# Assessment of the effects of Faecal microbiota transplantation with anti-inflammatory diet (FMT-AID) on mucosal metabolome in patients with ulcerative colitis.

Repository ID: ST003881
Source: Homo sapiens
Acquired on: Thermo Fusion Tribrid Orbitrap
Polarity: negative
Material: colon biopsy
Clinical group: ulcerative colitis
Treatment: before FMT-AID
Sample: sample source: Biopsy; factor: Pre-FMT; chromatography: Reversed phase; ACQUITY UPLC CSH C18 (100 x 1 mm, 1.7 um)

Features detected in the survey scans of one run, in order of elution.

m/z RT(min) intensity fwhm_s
233.9309 3.62 3.4e4 71
290.0633 3.62 2.8e4 11
260.0236 3.62 2.6e4 25
218.9824 3.62 2.0e4 76
375.8781 3.62 1.7e4 59
288.1204 3.62 1.1e4 11
356.8308 3.62 9.5e3 53
159.1026 3.62 8.7e3 32
440.0118 3.62 8.5e3 34
283.9135 3.62 8.0e3 44
262.9119 3.62 7.8e3 53
433.8717 3.62 7.4e3 53
103.9201 3.62 7.3e3 27
377.0410 3.62 7.1e3 21
309.8566 3.62 7.0e3 55
579.0272 3.62 6.1e3 14
146.9658 3.65 9.4e4 55
102.9567 3.65 3.5e4 85
371.9012 3.65 2.8e4 59
146.9232 3.65 2.4e4 12
209.9269 3.65 1.5e4 69
236.9266 3.65 1.2e4 64
166.9243 3.65 1.0e4 76
203.0865 3.65 6.9e3 9
169.0506 3.65 6.9e3 53
336.8908 3.65 6.6e3 11
122.0246 3.68 8.1e4 453
615.3112 3.68 5.3e4 9
129.9756 3.68 3.3e4 66
353.8961 3.68 3.0e4 60
379.0567 3.68 3.0e4 30
102.0195 3.68 1.7e4 364
162.9337 3.68 1.2e4 20
289.8855 3.68 1.2e4 67
237.0882 3.68 9.6e3 18
328.9039 3.68 9.6e3 59
142.9288 3.68 8.4e3 23
112.9878 3.68 8.0e3 11
238.0005 3.68 6.2e3 16
451.1208 3.71 1.2e5 11
568.3104 3.71 1.9e4 16
89.0338 3.71 1.4e4 43
363.0349 3.71 1.1e4 30
191.0561 3.71 8.2e3 9
174.0020 3.71 6.9e3 14
91.0128 3.74 4.1e4 14
238.9969 3.74 1.4e4 64
237.0915 3.77 9.9e4 14
329.0853 3.77 5.4e4 11
302.0662 3.77 4.9e4 11
304.0634 3.77 1.6e4 7
304.1516 3.77 6.6e3 7
403.0485 3.80 1.2e5 12
362.0509 3.80 5.3e4 37
325.0323 3.80 4.4e4 23
387.0230 3.80 4.1e4 21
465.0190 3.80 3.7e4 14
461.9786 3.80 3.1e4 23
479.9836 3.80 3.0e4 14
406.9913 3.80 2.2e4 21
352.0513 3.80 2.1e4 21
471.0359 3.80 2.1e4 11
160.0614 3.80 1.6e4 9
384.0984 3.80 1.5e4 9
387.0322 3.80 1.5e4 21
379.0874 3.80 9.5e3 19
541.9541 3.80 9.0e3 19
610.1251 3.80 8.2e3 11
280.9385 3.80 6.5e3 9
183.0662 3.80 6.1e3 11
547.1198 3.82 1.2e5 7
317.0992 3.82 4.0e4 11
544.2375 3.82 1.9e4 9
327.0293 3.82 1.6e4 19
453.0758 3.82 7.8e3 11
267.1199 3.85 7.6e4 12
293.0704 3.85 1.2e4 19
416.9997 3.85 1.2e4 16
401.9671 3.85 9.4e3 19
182.0458 3.88 8.8e4 9
147.0661 3.88 4.6e4 11
173.5394 3.88 3.9e4 18
415.0043 3.88 2.7e4 21
267.0213 3.88 2.3e4 9
267.1146 3.88 2.1e4 14
267.0564 3.88 2.1e4 12
267.0328 3.88 1.8e4 16
267.1026 3.88 1.7e4 14
413.1316 3.88 1.5e4 7
349.0554 3.88 1.3e4 18
410.0007 3.88 1.3e4 18
643.3424 3.88 1.2e4 12
357.0434 3.88 1.1e4 14
175.0247 3.88 1.1e4 27
250.0392 3.88 9.8e3 12
383.0427 3.88 9.8e3 16
192.0336 3.88 7.5e3 12
656.0538 3.88 7.2e3 14
630.1317 3.88 6.3e3 11
326.0566 3.91 1.1e5 18
267.0256 3.91 1.1e5 16
267.1220 3.91 1.1e5 12
385.0094 3.91 9.7e4 18
365.0505 3.91 9.4e4 19
366.9987 3.91 8.1e4 14
825.2181 3.91 6.5e4 9
571.1312 3.91 6.4e4 11
619.1070 3.91 6.3e4 14
267.0845 3.91 6.0e4 12
588.0659 3.91 5.4e4 14
357.1053 3.91 5.4e4 19
625.1239 3.91 4.9e4 19
458.0988 3.91 4.9e4 18
673.1964 3.91 4.2e4 9
267.0869 3.91 4.0e4 18
468.1107 3.91 3.6e4 12
399.0250 3.91 3.4e4 18
343.0897 3.91 3.3e4 19
267.0892 3.91 2.9e4 9
598.1505 3.91 2.6e4 11
267.0423 3.91 2.0e4 18
267.0959 3.91 2.0e4 12
535.1303 3.91 1.5e4 9
331.0664 3.91 1.5e4 16
267.5538 3.91 1.4e4 12
653.0906 3.91 1.3e4 11
618.1906 3.91 1.3e4 16
415.1473 3.91 1.2e4 9
847.1999 3.91 1.0e4 12
304.0474 3.91 6.1e3 12
818.2469 3.94 1.2e5 7
135.0310 3.94 1.0e5 16
313.0791 3.94 8.1e4 18
611.1821 3.94 6.4e4 9
489.2317 3.94 5.8e4 19
586.1421 3.94 4.4e4 11
565.1764 3.94 3.5e4 11
380.0522 3.94 3.4e4 14
633.1202 3.94 3.1e4 12
66.7682 3.94 2.7e4 19
840.2289 3.94 2.4e4 11
66.7688 3.94 2.0e4 16
635.0797 3.94 1.8e4 11
150.0420 3.94 1.8e4 11
613.1612 3.94 1.7e4 11
833.2579 3.94 1.6e4 7
648.1316 3.94 1.5e4 11
265.9191 3.94 1.4e4 16
266.5941 3.94 1.4e4 16
282.1358 3.94 1.4e4 12
581.1601 3.94 1.4e4 9
268.2360 3.94 1.3e4 18
668.1018 3.94 1.2e4 7
381.0663 3.94 1.1e4 12
405.1152 3.94 1.1e4 19
525.1833 3.94 1.0e4 12
302.1358 3.94 7.1e3 18
267.0669 3.97 1.2e5 14
572.1472 3.97 9.6e4 14
627.0862 3.97 5.8e4 14
318.0612 3.97 5.2e4 18
283.0818 3.97 4.8e4 14
399.1160 3.97 4.6e4 9
313.0395 3.97 3.1e4 9
267.1260 3.97 2.5e4 16
400.0202 3.97 1.8e4 16
687.0947 3.97 1.6e4 18
380.0606 3.97 1.5e4 19
601.1532 3.97 1.4e4 11
351.0349 3.97 1.3e4 19
355.0896 3.97 1.1e4 12
372.1161 3.97 1.1e4 12
547.1197 4.00 9.8e4 7
235.0824 4.00 8.2e4 11
267.0627 4.00 5.9e4 18
428.0883 4.00 4.7e4 11
173.5379 4.00 4.1e4 20
345.0802 4.00 3.6e4 18
412.0425 4.00 3.4e4 18
697.2077 4.00 2.9e4 9
267.0580 4.00 2.7e4 7
196.9856 4.00 2.5e4 50
640.1348 4.00 1.7e4 12
274.1407 4.00 8.7e3 12
187.1088 4.00 8.0e3 9
427.0069 4.03 2.7e4 16
418.0595 4.03 1.9e4 9
199.0225 4.03 1.1e4 9
306.0580 4.03 9.4e3 32
194.9898 4.03 8.2e3 50
444.1374 4.06 3.2e4 9
268.1305 4.06 3.1e4 14
397.1730 4.06 2.7e4 7
490.1429 4.06 2.4e4 9
441.1992 4.06 1.4e4 9
89.0154 4.06 1.4e4 23
160.0073 4.09 1.0e5 16
146.9232 4.09 2.8e4 11
714.3796 4.09 2.6e4 9
456.5549 4.09 2.6e4 23
